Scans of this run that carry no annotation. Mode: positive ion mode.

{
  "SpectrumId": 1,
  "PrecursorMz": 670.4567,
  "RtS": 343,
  "data": [[670.4572, 100], [668.5048, 10], [668.4460, 6], [668.1215, 9], [667.9497, 3], [667.7883, 7], [667.5693, 5], [667.5046, 20], [667.4579, 23], [667.0718, 3], [651.4742, 4], [508.4150, 5], [507.4158, 10], [484.3637, 3], [483.3711, 5], [481.3628, 3], [415.2178, 4], [413.2150, 5], [365.1389, 3], [339.2271, 6], [325.2012, 4], [233.1318, 3], [227.1289, 5], [208.1340, 3], [195.1393, 3], [187.1171, 3], [145.1177, 3], [108.0828, 4]]
}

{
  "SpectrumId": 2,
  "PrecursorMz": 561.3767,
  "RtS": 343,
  "data": [[561.3759, 100], [559.4628, 3], [559.4020, 11], [559.3615, 9], [558.5340, 4], [558.3911, 3], [541.4068, 3], [535.5269, 3], [534.8850, 3], [446.2968, 3], [333.2043, 3], [311.2976, 3], [310.3182, 4], [291.2261, 3], [278.8878, 3], [266.1553, 4], [261.1627, 5], [261.1116, 3], [249.1091, 13], [237.1190, 3], [223.1363, 4], [220.1428, 3], [207.1353, 3], [195.0998, 3], [165.0871, 4], [149.0548, 4], [144.0879, 4], [138.1297, 3]]
}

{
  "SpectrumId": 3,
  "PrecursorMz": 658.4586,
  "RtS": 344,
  "data": [[656.4811, 18], [656.4401, 15], [655.9357, 25], [655.4382, 44], [561.3637, 12], [503.3192, 14], [447.2988, 12], [445.2833, 19], [389.2528, 19], [387.2367, 15], [301.2004, 13], [273.1916, 16], [272.1778, 30], [247.8315, 16], [244.1651, 31], [243.1525, 18], [233.1792, 20], [231.1598, 14], [215.1407, 24], [214.1385, 27], [186.1227, 55], [185.1146, 100], [175.1268, 25], [157.1006, 29], [156.0937, 16], [117.0867, 40], [115.0715, 37], [99.0787, 15]]
}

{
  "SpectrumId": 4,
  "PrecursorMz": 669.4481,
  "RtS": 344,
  "data": [[669.4517, 100], [667.7895, 21], [667.5079, 33], [667.4625, 35], [667.0794, 6], [666.8253, 8], [666.7515, 7], [666.5037, 17], [666.4468, 11], [653.4614, 13], [507.4148, 7], [484.3758, 10], [483.3707, 34], [465.3584, 5], [416.2380, 8], [415.2329, 37], [414.2281, 5], [413.2193, 15], [398.2209, 6], [397.2227, 27], [339.2366, 6], [305.1547, 5], [291.8640, 5], [228.1267, 6], [227.1278, 47], [225.1155, 5], [197.1224, 5], [194.9946, 6]]
}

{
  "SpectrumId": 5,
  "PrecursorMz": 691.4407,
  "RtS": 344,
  "data": [[691.4409, 100], [689.5091, 16], [689.4502, 11], [688.8215, 3], [688.5096, 12], [688.4504, 5], [687.4825, 4], [675.4570, 3], [541.3038, 3], [506.3577, 4], [505.3500, 12], [485.3942, 3], [483.3680, 5], [449.2910, 3], [438.2180, 4], [437.2100, 5], [415.2353, 3], [397.2314, 6], [381.2549, 3], [373.2231, 3], [370.1983, 3], [355.2228, 4], [246.1185, 3], [241.2216, 3], [227.1282, 5], [209.0847, 5], [173.0939, 3], [117.0877, 3]]
}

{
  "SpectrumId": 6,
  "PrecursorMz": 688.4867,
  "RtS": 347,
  "data": [[686.5137, 28], [686.4736, 24], [685.4779, 50], [679.4586, 19], [621.4149, 19], [563.3740, 27], [505.3386, 22], [487.3225, 15], [447.2934, 35], [429.2517, 14], [389.2464, 16], [371.1039, 13], [331.2104, 22], [313.1965, 13], [273.1866, 64], [255.1606, 15], [244.1638, 56], [233.1751, 18], [215.1440, 100], [206.1441, 25], [186.1230, 100], [177.1133, 17], [175.1307, 57], [157.1018, 26], [133.0845, 13], [117.0868, 85], [115.0718, 28], [99.0773, 15]]
}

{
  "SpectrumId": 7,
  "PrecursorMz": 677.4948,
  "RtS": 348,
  "data": [[675.4507, 20], [465.3496, 9], [425.3110, 11], [407.3045, 8], [365.1368, 22], [349.2549, 14], [309.2263, 11], [291.7166, 9], [291.2164, 14], [262.1967, 39], [233.1753, 45], [224.1710, 12], [204.1516, 53], [195.1469, 21], [176.1336, 12], [175.1315, 100], [166.1251, 30], [158.1249, 9], [157.1183, 24], [137.1038, 90], [135.1005, 9], [118.0923, 11], [117.0872, 50], [115.0696, 25], [108.0797, 45], [99.0749, 21], [87.0383, 28], [79.0605, 10]]
}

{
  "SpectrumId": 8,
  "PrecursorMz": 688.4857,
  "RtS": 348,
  "data": [[686.9526, 13], [686.4512, 20], [685.4703, 30], [679.4619, 15], [622.4179, 15], [621.4090, 15], [564.3789, 17], [563.3745, 22], [505.3315, 24], [447.3058, 26], [389.2517, 35], [331.2144, 19], [302.2050, 29], [273.1877, 43], [244.1648, 45], [235.1563, 11], [233.1764, 27], [215.1448, 75], [186.1238, 100], [185.1126, 17], [175.1304, 40], [157.1008, 40], [118.0897, 12], [117.0871, 73], [115.0736, 26], [101.0894, 13], [99.0745, 14], [81.0268, 26]]
}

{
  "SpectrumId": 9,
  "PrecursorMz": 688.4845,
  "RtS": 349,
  "data": [[686.4473, 15], [685.4882, 16], [685.4594, 17], [679.4623, 16], [621.4189, 17], [563.3779, 24], [506.3479, 13], [505.3303, 32], [447.2904, 31], [389.2509, 32], [371.2446, 18], [360.2484, 15], [331.2242, 16], [302.7116, 18], [302.2090, 44], [273.1877, 63], [244.1650, 66], [233.1746, 26], [215.1434, 68], [186.1224, 100], [185.1153, 19], [175.1320, 58], [157.1166, 28], [157.1041, 33], [117.0868, 56], [115.0736, 22], [99.0744, 29], [81.0262, 19]]
}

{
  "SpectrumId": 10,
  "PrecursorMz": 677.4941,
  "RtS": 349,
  "data": [[675.4755, 26], [675.4432, 18], [674.5400, 9], [674.4873, 10], [425.3128, 13], [367.2706, 11], [365.1372, 28], [337.1057, 14], [291.2116, 27], [262.1954, 16], [251.1862, 10], [233.1732, 49], [205.1553, 10], [204.1519, 32], [195.1445, 13], [176.1309, 10], [175.1307, 100], [166.1218, 13], [157.1219, 13], [146.1243, 8], [137.1041, 36], [118.0895, 9], [117.0872, 99], [115.0735, 22], [108.0821, 54], [101.0928, 11], [99.0784, 23], [87.0392, 10]]
}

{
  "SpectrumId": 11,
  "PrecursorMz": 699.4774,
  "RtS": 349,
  "data": [[699.4766, 100], [697.5468, 2], [697.4887, 2], [697.4615, 3], [696.9697, 2], [696.5410, 2], [696.4810, 2], [696.3961, 1], [693.1260, 1], [688.9883, 1], [680.4694, 1], [676.4250, 1], [621.4169, 1], [531.3726, 1], [440.2382, 1], [425.1284, 1], [404.2773, 1], [402.2292, 1], [401.2375, 1], [371.2484, 1], [337.0977, 1], [331.2303, 1], [329.1870, 1], [274.6931, 1], [261.1204, 1], [235.1322, 1], [231.1680, 1], [186.1282, 2]]
}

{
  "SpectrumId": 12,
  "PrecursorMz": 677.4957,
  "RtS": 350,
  "data": [[675.4564, 21], [674.5306, 10], [674.4772, 6], [674.4291, 14], [523.3890, 7], [465.3606, 6], [425.3181, 14], [367.2706, 16], [365.1324, 23], [337.1011, 9], [292.2232, 7], [291.2155, 26], [262.1925, 31], [233.1745, 58], [231.1598, 7], [204.1521, 48], [195.1468, 31], [175.1317, 55], [173.1137, 9], [173.1032, 7], [166.1262, 25], [157.1209, 17], [137.1062, 37], [117.0874, 100], [115.0723, 41], [108.0826, 55], [99.0754, 15], [87.0397, 17]]
}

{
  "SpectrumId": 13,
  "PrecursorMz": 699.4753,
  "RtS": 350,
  "data": [[699.4748, 100], [697.5712, 2], [697.4811, 4], [697.4255, 1], [697.0032, 2], [696.6138, 2], [696.5577, 2], [696.5060, 3], [696.4662, 2], [696.4223, 1], [695.5649, 2], [694.5316, 1], [680.4886, 1], [621.4055, 1], [505.3369, 1], [469.3509, 1], [443.1571, 1], [440.2367, 1], [423.3685, 1], [337.1117, 1], [314.2240, 1], [302.2056, 1], [277.2223, 1], [273.1811, 1], [237.0054, 1], [215.1413, 2], [186.1212, 2], [157.1011, 1]]
}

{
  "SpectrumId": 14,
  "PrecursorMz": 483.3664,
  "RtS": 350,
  "data": [[483.3667, 100], [481.5521, 11], [481.3694, 13], [481.3268, 4], [480.5854, 2], [480.5494, 6], [480.3758, 2], [467.4146, 2], [466.3811, 3], [453.3160, 3], [423.3288, 2], [417.4081, 2], [398.3269, 3], [390.2325, 2], [351.1808, 2], [337.1738, 2], [296.0658, 3], [280.1327, 2], [279.2316, 2], [255.0331, 2], [251.1283, 2], [173.0693, 2], [171.1613, 3], [153.0490, 2], [135.1158, 3], [102.0569, 3], [99.1249, 2], [83.0829, 2]]
}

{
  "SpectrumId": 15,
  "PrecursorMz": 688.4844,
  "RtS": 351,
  "data": [[685.4782, 39], [679.4582, 35], [621.4197, 32], [564.3810, 21], [505.3379, 20], [503.3253, 21], [447.2953, 48], [389.2537, 46], [387.2349, 32], [331.2284, 18], [302.7071, 18], [302.2099, 24], [291.2177, 16], [273.1855, 26], [272.1774, 39], [244.1650, 51], [243.1562, 36], [215.1450, 71], [214.1348, 30], [186.1221, 87], [185.1144, 100], [175.1298, 34], [173.1190, 20], [157.1022, 58], [117.0878, 55], [115.0712, 69], [99.0765, 23], [81.0274, 20]]
}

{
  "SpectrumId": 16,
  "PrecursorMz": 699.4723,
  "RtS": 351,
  "data": [[699.4739, 100], [697.9631, 3], [697.5331, 3], [697.4561, 8], [697.0568, 1], [696.9905, 3], [696.6197, 1], [696.5394, 3], [696.4574, 2], [696.4205, 2], [687.4921, 2], [663.4803, 2], [570.4056, 2], [505.3274, 1], [501.3036, 2], [483.3636, 1], [481.3657, 1], [402.2294, 1], [337.1011, 2], [290.1785, 1], [229.1526, 2], [221.0860, 1], [213.1039, 1], [211.1351, 1], [206.1407, 1], [179.1054, 2], [115.0723, 2], [99.0768, 1]]
}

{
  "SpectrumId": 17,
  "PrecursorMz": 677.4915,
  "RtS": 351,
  "data": [[675.4527, 39], [674.5076, 17], [674.4740, 19], [673.5311, 10], [505.3488, 18], [365.1380, 94], [349.7556, 11], [338.1039, 19], [337.1055, 52], [309.2233, 11], [291.2171, 39], [286.8571, 11], [262.7075, 12], [262.1909, 17], [234.1763, 14], [233.1726, 56], [204.1554, 20], [175.1309, 66], [166.1214, 33], [158.1245, 11], [157.1210, 35], [137.1039, 67], [133.0805, 18], [117.0882, 100], [115.0720, 44], [108.0816, 56], [101.0923, 10], [87.0387, 14]]
}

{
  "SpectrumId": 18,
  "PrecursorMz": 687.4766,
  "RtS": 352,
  "data": [[685.9710, 12], [685.4655, 60], [684.9570, 100], [684.4493, 87], [679.4539, 14], [506.3412, 14], [503.3108, 15], [476.3338, 14], [448.2935, 16], [389.2508, 17], [387.2340, 12], [369.0832, 12], [313.0194, 41], [311.1872, 20], [302.2079, 14], [295.0106, 14], [243.1581, 18], [233.1706, 26], [231.1601, 10], [215.1473, 29], [214.1363, 28], [186.1219, 23], [185.1154, 64], [175.1339, 13], [117.0902, 25], [115.0706, 45], [97.0621, 11], [81.0265, 31]]
}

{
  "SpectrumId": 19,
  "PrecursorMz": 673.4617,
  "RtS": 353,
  "data": [[671.5143, 100], [671.4785, 99], [670.5291, 87], [669.5322, 15], [653.4742, 10], [508.4164, 21], [507.4194, 16], [476.2976, 11], [365.1380, 14], [340.2293, 14], [339.2270, 20], [319.2087, 15], [291.7206, 16], [261.1710, 18], [258.1622, 16], [233.1715, 25], [229.1392, 13], [215.1651, 14], [211.0903, 11], [203.0871, 10], [200.1212, 22], [197.0674, 15], [157.1196, 14], [117.0895, 12], [115.0700, 16], [108.0789, 17], [99.0761, 16], [87.0400, 46]]
}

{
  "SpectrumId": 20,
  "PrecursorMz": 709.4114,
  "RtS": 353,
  "data": [[709.4133, 100], [707.5969, 3], [707.4724, 55], [707.3938, 22], [707.1945, 7], [706.4449, 3], [705.9170, 3], [705.5173, 4], [705.4152, 3], [653.3541, 4], [519.3601, 3], [439.3553, 3], [411.3281, 3], [389.0969, 3], [366.1357, 3], [365.1376, 7], [333.0323, 3], [262.1922, 2], [233.1812, 3], [227.1270, 3], [211.0940, 3], [204.1581, 3], [175.1316, 12], [166.0898, 3], [157.0995, 3], [117.0870, 14], [115.0714, 3], [108.0823, 7]]
}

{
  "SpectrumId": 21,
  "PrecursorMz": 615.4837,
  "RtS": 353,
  "data": [[613.4587, 100], [612.4621, 11], [598.4814, 11], [597.4827, 13], [517.3968, 7], [455.3749, 53], [433.3501, 11], [427.4108, 7], [394.9468, 8], [370.2721, 9], [359.2403, 32], [335.2432, 8], [321.2466, 10], [319.2275, 23], [317.1964, 7], [315.2767, 8], [315.2022, 8], [313.2745, 31], [301.2126, 8], [295.1673, 8], [281.2379, 9], [245.9378, 8], [245.1353, 12], [217.1402, 9], [217.1021, 12], [189.1718, 7], [125.0931, 20], [109.0962, 9]]
}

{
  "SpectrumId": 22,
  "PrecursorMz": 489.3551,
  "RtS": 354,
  "data": [[489.3582, 100], [487.3591, 77], [487.2559, 10], [486.4214, 6], [486.3494, 15], [475.3756, 9], [473.3713, 7], [448.3299, 8], [397.3898, 6], [388.2946, 7], [295.0518, 9], [239.1098, 21], [235.1346, 20], [234.1208, 29], [233.1114, 50], [221.1007, 7], [215.1471, 8], [196.0492, 6], [179.1065, 10], [177.1123, 6], [175.1125, 7], [175.0892, 12], [175.0510, 14], [171.0036, 8], [165.1204, 8], [139.1148, 7], [121.0985, 6], [84.0872, 7]]
}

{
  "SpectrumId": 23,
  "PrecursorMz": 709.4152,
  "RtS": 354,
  "data": [[709.4141, 100], [707.5778, 8], [707.4934, 36], [707.4007, 32], [691.4759, 7], [521.3828, 10], [483.3694, 12], [453.2459, 12], [365.1351, 10], [338.1103, 8], [337.1017, 18], [291.2155, 8], [262.1953, 13], [233.1802, 22], [228.1327, 7], [227.1241, 16], [204.1523, 19], [195.1441, 7], [177.1035, 8], [175.1324, 29], [166.1267, 13], [157.1178, 8], [146.1107, 7], [137.1016, 15], [117.0877, 24], [108.0840, 27], [101.0917, 10], [99.0762, 13]]
}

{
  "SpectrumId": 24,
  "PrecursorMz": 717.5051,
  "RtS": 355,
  "data": [[715.5225, 48], [714.5453, 28], [679.4603, 42], [621.4214, 36], [563.3753, 62], [506.3433, 20], [505.3318, 37], [448.3016, 26], [447.2939, 78], [418.3004, 21], [389.2505, 71], [349.2579, 17], [331.2336, 41], [325.1991, 31], [302.7138, 17], [302.2068, 35], [291.2122, 17], [273.1863, 70], [251.1790, 19], [244.1657, 100], [233.1766, 56], [215.1453, 89], [186.1244, 90], [175.1309, 42], [157.1006, 58], [117.0858, 86], [101.0889, 20], [99.0753, 35]]
}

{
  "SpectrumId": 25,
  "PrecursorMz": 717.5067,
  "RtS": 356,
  "data": [[715.5224, 34], [680.4672, 14], [679.4679, 12], [622.4242, 13], [621.4247, 16], [563.3770, 19], [505.3413, 22], [503.3126, 14], [447.2940, 30], [389.2488, 27], [387.2347, 14], [331.2276, 18], [302.2035, 36], [291.2158, 12], [273.1872, 36], [255.1544, 14], [244.1646, 72], [233.1727, 25], [215.1451, 46], [186.1229, 100], [185.1143, 18], [175.1308, 55], [157.1184, 21], [157.1006, 32], [117.0870, 49], [115.0724, 20], [99.0774, 17], [81.0256, 23]]
}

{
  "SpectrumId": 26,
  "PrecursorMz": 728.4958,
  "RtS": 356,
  "data": [[728.4963, 100], [726.5172, 3], [726.4139, 1], [726.0137, 2], [725.9718, 2], [725.5439, 2], [725.4648, 5], [725.3884, 2], [725.0251, 1], [724.9609, 9], [724.4643, 3], [724.4084, 1], [621.4127, 1], [563.3756, 1], [503.3219, 1], [447.2915, 1], [389.2506, 1], [338.1044, 1], [337.1141, 1], [302.1966, 1], [299.2581, 1], [273.1928, 2], [233.1715, 1], [186.1225, 1], [177.1189, 1], [175.1315, 1], [157.1199, 1], [117.0872, 2]]
}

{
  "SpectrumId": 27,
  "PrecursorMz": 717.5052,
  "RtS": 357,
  "data": [[715.5269, 49], [679.4587, 28], [621.4189, 24], [563.3802, 22], [561.3613, 14], [506.3332, 13], [505.3335, 32], [447.2909, 49], [445.2751, 16], [389.2565, 36], [387.2363, 18], [331.2296, 16], [302.7103, 14], [302.2077, 28], [273.1891, 54], [244.1673, 44], [235.1608, 15], [233.1748, 38], [215.1439, 61], [214.1395, 13], [186.1222, 100], [185.1181, 18], [175.1327, 39], [157.1198, 34], [157.1013, 42], [117.0882, 38], [115.0697, 23], [99.0761, 21]]
}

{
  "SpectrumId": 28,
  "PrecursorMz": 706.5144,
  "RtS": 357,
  "data": [[703.9567, 15], [703.5323, 18], [703.4528, 35], [702.9506, 62], [702.4645, 13], [483.3531, 14], [425.3091, 10], [367.2674, 17], [365.1339, 14], [291.2169, 43], [262.1940, 35], [251.1854, 16], [233.1767, 86], [224.1679, 17], [204.1535, 53], [195.1470, 13], [176.1363, 9], [175.1315, 98], [166.1267, 50], [157.1238, 27], [137.1061, 35], [118.0930, 10], [117.0878, 100], [115.0722, 25], [108.0818, 45], [101.0912, 14], [99.0783, 12], [87.0396, 17]]
}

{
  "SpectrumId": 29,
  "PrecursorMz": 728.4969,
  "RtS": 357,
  "data": [[728.4975, 100], [726.5988, 1], [726.5341, 3], [726.4731, 1], [726.0201, 2], [725.9638, 1], [725.5334, 2], [725.4713, 2], [725.3937, 1], [724.9657, 6], [724.4610, 2], [679.4550, 1], [672.6479, 1], [621.4140, 1], [447.3012, 1], [360.2519, 1], [337.1048, 1], [331.7216, 1], [302.2018, 1], [273.1846, 1], [244.1629, 1], [243.1596, 1], [233.1770, 1], [206.1373, 1], [186.1185, 1], [117.0902, 1], [108.0795, 1], [99.0783, 1]]
}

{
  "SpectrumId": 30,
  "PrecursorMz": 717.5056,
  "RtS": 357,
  "data": [[717.5098, 20], [715.5358, 26], [621.4178, 20], [563.3784, 20], [505.3303, 23], [447.2930, 37], [389.2684, 18], [389.2544, 19], [331.2288, 27], [302.2077, 49], [273.1859, 26], [272.1789, 16], [244.1663, 66], [243.1615, 17], [233.1734, 32], [215.1437, 63], [214.1357, 20], [206.1365, 18], [186.1229, 100], [185.1133, 28], [175.1298, 37], [157.1209, 28], [157.1020, 23], [117.0869, 41], [115.0708, 24], [101.0918, 16], [99.0769, 28], [81.0262, 19]]
}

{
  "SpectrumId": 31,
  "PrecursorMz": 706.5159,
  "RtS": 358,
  "data": [[703.9530, 11], [703.4622, 14], [702.9476, 8], [465.3400, 7], [425.3037, 11], [407.3130, 6], [367.2728, 7], [365.1373, 6], [349.2640, 6], [320.2386, 12], [291.7176, 9], [291.2175, 23], [262.1957, 34], [233.1741, 45], [204.1530, 39], [195.1487, 14], [176.1326, 9], [175.1311, 100], [173.1114, 8], [166.1241, 35], [157.1190, 24], [137.1034, 26], [117.0871, 61], [115.0715, 33], [108.0813, 37], [101.0925, 10], [99.0763, 18], [87.0389, 17]]
}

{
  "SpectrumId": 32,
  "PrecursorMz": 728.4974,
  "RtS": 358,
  "data": [[728.4965, 100], [726.9903, 1], [726.5511, 3], [726.5164, 3], [726.0218, 3], [725.9756, 2], [725.5536, 3], [725.5003, 4], [725.4745, 4], [724.9727, 2], [724.5390, 1], [724.4805, 1], [718.0107, 1], [717.5131, 1], [621.4191, 1], [505.3380, 2], [389.2547, 1], [372.2764, 1], [337.1065, 1], [331.2113, 1], [272.1842, 1], [233.1741, 2], [227.1294, 1], [215.1407, 2], [186.1184, 1], [158.1252, 1], [157.1167, 1], [115.0749, 1]]
}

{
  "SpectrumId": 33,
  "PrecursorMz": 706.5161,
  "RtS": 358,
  "data": [[704.5258, 14], [704.4943, 9], [703.9566, 12], [703.4695, 33], [702.9548, 16], [599.4258, 8], [425.3132, 12], [365.1404, 14], [349.2560, 13], [309.2188, 10], [291.2167, 26], [262.1963, 27], [253.1836, 8], [251.1873, 10], [233.1725, 56], [215.1671, 14], [204.1523, 33], [175.1328, 100], [173.1166, 9], [166.1261, 34], [157.1202, 16], [137.1061, 26], [117.0880, 51], [115.0732, 15], [108.0824, 47], [101.0930, 12], [99.0786, 11], [87.0400, 30]]
}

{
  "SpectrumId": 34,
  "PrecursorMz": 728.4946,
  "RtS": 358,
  "data": [[728.4977, 100], [726.9921, 1], [726.5249, 4], [726.0061, 3], [725.5580, 4], [725.4548, 3], [724.9617, 3], [724.4527, 2], [722.9900, 2], [717.5266, 1], [487.3657, 1], [485.3401, 1], [379.2393, 1], [322.2373, 1], [289.1862, 1], [277.1379, 1], [273.1929, 2], [244.1490, 1], [233.1717, 2], [230.1293, 1], [214.1316, 2], [195.1465, 2], [186.1235, 1], [175.1283, 2], [157.1027, 1], [117.0864, 3], [115.0733, 1], [81.0259, 1]]
}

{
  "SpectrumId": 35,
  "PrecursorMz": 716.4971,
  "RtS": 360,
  "data": [[714.9723, 17], [714.5462, 7], [714.4796, 29], [713.9738, 77], [713.4732, 100], [679.4610, 9], [677.4377, 8], [563.3788, 16], [561.3646, 10], [389.2502, 7], [387.2294, 7], [302.2095, 8], [301.2027, 9], [273.1823, 14], [244.1866, 7], [244.1663, 12], [243.1565, 12], [233.1734, 11], [215.1431, 21], [214.1339, 10], [186.1222, 22], [185.1160, 15], [175.1324, 13], [157.1016, 10], [117.0866, 16], [115.0732, 11], [101.0920, 10], [81.0267, 8]]
}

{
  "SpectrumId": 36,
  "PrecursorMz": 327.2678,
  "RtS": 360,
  "data": [[325.2014, 100], [309.1956, 7], [283.2046, 7], [281.9070, 7], [269.1361, 7], [257.1866, 15], [256.1124, 8], [233.8652, 8], [231.8938, 9], [229.2006, 9], [225.1707, 8], [207.1687, 8], [206.1574, 9], [205.1902, 7], [205.1569, 16], [191.1167, 13], [186.2195, 7], [176.1485, 8], [175.1337, 7], [159.1167, 8], [137.0890, 6], [124.1067, 14], [121.0997, 11], [121.0809, 9], [109.1054, 14], [107.0829, 9], [99.0690, 8], [93.0684, 9]]
}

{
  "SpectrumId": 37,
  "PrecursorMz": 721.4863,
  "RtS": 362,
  "data": [[721.4827, 100], [719.4857, 15], [719.4370, 5], [718.6140, 3], [718.5406, 5], [718.4989, 5], [717.4312, 2], [664.4830, 3], [562.3652, 2], [533.3812, 3], [483.3956, 2], [437.2159, 3], [344.9049, 2], [327.2752, 2], [291.2196, 4], [257.1368, 2], [239.1489, 3], [233.1764, 4], [215.1530, 2], [195.1472, 3], [186.1193, 3], [175.1301, 9], [173.0730, 2], [166.1268, 6], [145.1171, 2], [137.1047, 6], [117.0873, 6], [108.0821, 4]]
}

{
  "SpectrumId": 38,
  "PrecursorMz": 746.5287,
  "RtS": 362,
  "data": [[744.8483, 100], [744.5696, 56], [744.5004, 36], [743.7819, 26], [743.5450, 34], [743.4995, 42], [743.4490, 29], [737.5043, 27], [679.4598, 27], [621.4555, 35], [621.4244, 30], [564.3780, 28], [545.3641, 29], [505.3412, 31], [389.2512, 29], [360.2426, 31], [331.2120, 25], [302.2102, 46], [299.7470, 24], [233.1603, 28], [215.1419, 65], [206.1441, 60], [186.1201, 49], [175.1270, 61], [157.1126, 32], [133.0831, 26], [117.0890, 90], [81.0256, 67]]
}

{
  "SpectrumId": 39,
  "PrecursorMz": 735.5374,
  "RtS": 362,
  "data": [[733.5373, 65], [733.4838, 13], [733.4301, 13], [732.5698, 14], [732.5005, 20], [433.2962, 13], [407.3025, 15], [380.7496, 16], [367.2685, 17], [337.0981, 18], [325.2120, 15], [320.2485, 22], [295.2183, 12], [265.8982, 12], [233.1700, 44], [204.1520, 42], [195.1441, 16], [175.1296, 100], [173.1117, 15], [166.1253, 42], [157.1223, 35], [157.1023, 13], [137.1026, 32], [117.0899, 36], [115.0732, 13], [108.0807, 33], [87.0387, 15], [81.0276, 17]]
}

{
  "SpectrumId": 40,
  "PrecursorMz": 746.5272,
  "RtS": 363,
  "data": [[744.8398, 36], [743.9407, 17], [743.5487, 34], [737.4984, 28], [680.4753, 18], [679.4613, 20], [564.3680, 19], [563.3813, 25], [505.3374, 46], [447.2873, 31], [390.2535, 17], [389.2526, 29], [331.2311, 31], [313.2007, 31], [302.2040, 29], [273.1885, 50], [264.1782, 20], [249.1456, 15], [244.1632, 71], [233.1735, 43], [231.1600, 15], [215.1429, 50], [186.1241, 72], [175.1317, 31], [157.1230, 18], [157.1049, 26], [117.0877, 100], [115.0768, 25]]
}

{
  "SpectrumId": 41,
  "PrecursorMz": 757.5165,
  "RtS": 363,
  "data": [[757.5176, 100], [755.5591, 15], [755.4979, 3], [755.0388, 6], [754.6244, 2], [754.5810, 2], [754.5367, 2], [754.4863, 2], [753.9945, 3], [753.5185, 2], [753.4762, 2], [679.4594, 3], [617.5526, 2], [558.4957, 2], [487.1058, 2], [458.3220, 2], [457.3130, 3], [418.3062, 2], [291.2170, 4], [267.1564, 2], [262.7110, 2], [233.1742, 6], [195.1480, 2], [157.1170, 2], [157.1008, 2], [117.0890, 2], [115.0693, 2], [81.0267, 2]]
}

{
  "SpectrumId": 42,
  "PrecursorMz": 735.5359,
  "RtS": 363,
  "data": [[735.5251, 41], [733.5468, 24], [733.4853, 20], [732.5709, 26], [732.4581, 16], [731.4761, 19], [670.9557, 13], [467.3038, 16], [441.3146, 14], [438.2885, 14], [425.3138, 22], [409.2596, 16], [349.2567, 25], [291.2155, 43], [262.1902, 36], [251.1844, 12], [233.1734, 90], [204.1499, 35], [175.1312, 100], [166.1264, 70], [157.1253, 16], [137.1044, 63], [117.0858, 69], [115.0729, 49], [108.0820, 69], [101.0909, 24], [99.0773, 37], [87.0400, 37]]
}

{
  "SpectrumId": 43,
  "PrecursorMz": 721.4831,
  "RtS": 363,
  "data": [[721.4896, 100], [719.6304, 8], [719.4948, 32], [718.5547, 15], [718.5146, 8], [717.4850, 16], [692.5903, 8], [663.4712, 9], [601.4438, 8], [550.8457, 8], [503.3152, 8], [453.2603, 7], [443.3572, 8], [380.2575, 8], [325.2882, 9], [325.1975, 8], [273.1868, 13], [241.1821, 7], [233.1718, 14], [203.1545, 7], [192.1012, 8], [177.1318, 9], [175.1307, 29], [166.1238, 10], [117.0883, 20], [108.0807, 18], [107.0770, 7], [99.0763, 8]]
}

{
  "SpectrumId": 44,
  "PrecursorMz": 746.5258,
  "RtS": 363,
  "data": [[744.8418, 34], [737.4992, 16], [679.4599, 23], [621.4188, 20], [563.3774, 20], [561.3619, 15], [506.3395, 16], [505.3394, 31], [448.2957, 22], [447.3024, 38], [389.2504, 34], [360.2520, 29], [331.2252, 33], [302.7090, 25], [302.2104, 69], [273.1873, 59], [244.1637, 36], [243.1559, 15], [233.1754, 36], [215.1440, 100], [186.1230, 99], [175.1319, 61], [157.1206, 18], [157.1000, 44], [117.0867, 54], [115.0724, 16], [101.0931, 30], [99.0762, 23]]
}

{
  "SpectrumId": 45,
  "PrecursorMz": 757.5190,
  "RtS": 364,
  "data": [[757.5178, 100], [755.5611, 6], [755.4851, 1], [755.0445, 4], [754.5892, 1], [754.5183, 3], [753.5820, 1], [737.4954, 1], [735.4841, 1], [621.4398, 1], [517.3929, 1], [505.3327, 2], [447.2921, 2], [389.2493, 2], [360.2596, 1], [337.1065, 1], [313.1898, 1], [309.2169, 1], [302.2076, 1], [233.1719, 1], [214.1450, 1], [195.1454, 1], [184.0981, 1], [175.1287, 2], [137.1037, 1], [117.0878, 5], [99.0773, 1], [87.0403, 1]]
}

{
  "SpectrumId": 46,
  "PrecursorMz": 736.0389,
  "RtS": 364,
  "data": [[734.5110, 17], [733.5213, 17], [483.3515, 10], [467.3014, 10], [465.3413, 11], [407.3033, 12], [367.2737, 13], [329.2401, 11], [309.2125, 12], [291.2180, 48], [262.1961, 26], [234.1780, 10], [233.1747, 61], [231.1558, 12], [224.1685, 14], [204.1537, 61], [195.1463, 13], [176.1330, 15], [175.1327, 100], [166.1254, 34], [157.1209, 24], [137.1050, 43], [117.0870, 100], [115.0716, 26], [108.0822, 52], [101.0941, 19], [99.0759, 15], [87.0389, 23]]
}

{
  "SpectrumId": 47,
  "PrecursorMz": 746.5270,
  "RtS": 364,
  "data": [[744.8406, 20], [743.5549, 14], [737.5007, 21], [679.4698, 19], [621.4167, 37], [563.3746, 33], [505.3388, 28], [447.2960, 38], [389.2555, 35], [360.2504, 24], [331.2282, 26], [302.7122, 21], [302.2070, 34], [291.2169, 14], [273.1867, 70], [244.1649, 86], [233.1767, 32], [215.1440, 78], [206.1387, 27], [186.1212, 100], [175.1328, 44], [157.1218, 14], [157.1024, 16], [117.0869, 57], [115.0709, 37], [101.0922, 19], [99.0765, 26], [81.0275, 17]]
}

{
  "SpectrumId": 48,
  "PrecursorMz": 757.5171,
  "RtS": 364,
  "data": [[757.5173, 100], [756.0088, 1], [755.5922, 3], [755.5381, 5], [755.0398, 3], [754.6030, 1], [754.5175, 1], [754.4728, 1], [754.0386, 1], [753.5919, 1], [738.5093, 1], [737.4908, 1], [679.4575, 1], [503.3083, 1], [457.3173, 1], [389.2626, 1], [311.2140, 1], [291.2148, 1], [233.1743, 2], [215.1424, 2], [195.1492, 1], [186.1270, 2], [175.1293, 3], [157.1190, 1], [157.1007, 1], [117.0889, 1], [115.0747, 1], [108.0860, 1]]
}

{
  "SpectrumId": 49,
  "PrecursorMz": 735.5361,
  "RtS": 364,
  "data": [[733.4749, 13], [732.5855, 11], [483.3532, 17], [465.3528, 10], [425.3112, 11], [407.2943, 10], [367.2674, 12], [349.2515, 11], [347.2496, 9], [320.2400, 17], [309.2278, 9], [291.2170, 46], [262.1989, 25], [234.1777, 9], [233.1732, 85], [231.1588, 10], [204.1543, 58], [176.1362, 8], [175.1316, 100], [166.1267, 35], [157.1198, 22], [137.1039, 64], [117.0887, 74], [115.0719, 20], [108.0823, 47], [101.0920, 22], [99.0770, 20], [87.0393, 20]]
}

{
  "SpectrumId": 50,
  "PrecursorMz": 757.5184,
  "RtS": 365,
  "data": [[757.5172, 100], [755.5947, 2], [755.5419, 3], [755.0438, 2], [754.5961, 1], [754.5538, 1], [753.5505, 1], [747.0244, 1], [679.4621, 1], [619.4063, 1], [563.3787, 1], [505.3338, 1], [411.3576, 1], [387.2450, 1], [337.1121, 1], [331.2261, 1], [302.2074, 1], [244.1635, 1], [233.1762, 2], [215.1445, 1], [186.1216, 1], [185.1204, 1], [175.1333, 2], [166.1238, 1], [157.1125, 1], [117.0865, 2], [115.0718, 1], [99.0768, 1]]
}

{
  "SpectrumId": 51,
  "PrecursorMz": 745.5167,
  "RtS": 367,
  "data": [[745.5063, 19], [744.0027, 24], [743.4983, 59], [742.9957, 100], [742.4937, 86], [737.5082, 34], [679.4565, 30], [621.4153, 26], [563.3748, 42], [505.3328, 26], [447.2999, 46], [389.2506, 40], [331.2144, 26], [302.2065, 26], [273.1849, 43], [244.1659, 47], [243.1570, 22], [233.1723, 21], [215.1439, 62], [214.1362, 26], [186.1226, 57], [175.1299, 32], [157.1223, 20], [157.1005, 19], [117.0869, 60], [115.0714, 30], [101.0918, 27], [81.0265, 29]]
}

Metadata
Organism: Homo sapiens
Acquired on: maXis
Study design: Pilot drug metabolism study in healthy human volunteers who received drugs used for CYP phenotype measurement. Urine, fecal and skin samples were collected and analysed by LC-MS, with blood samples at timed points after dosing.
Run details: clinical group: healthy; material: skin
Title: DrugMetabolism
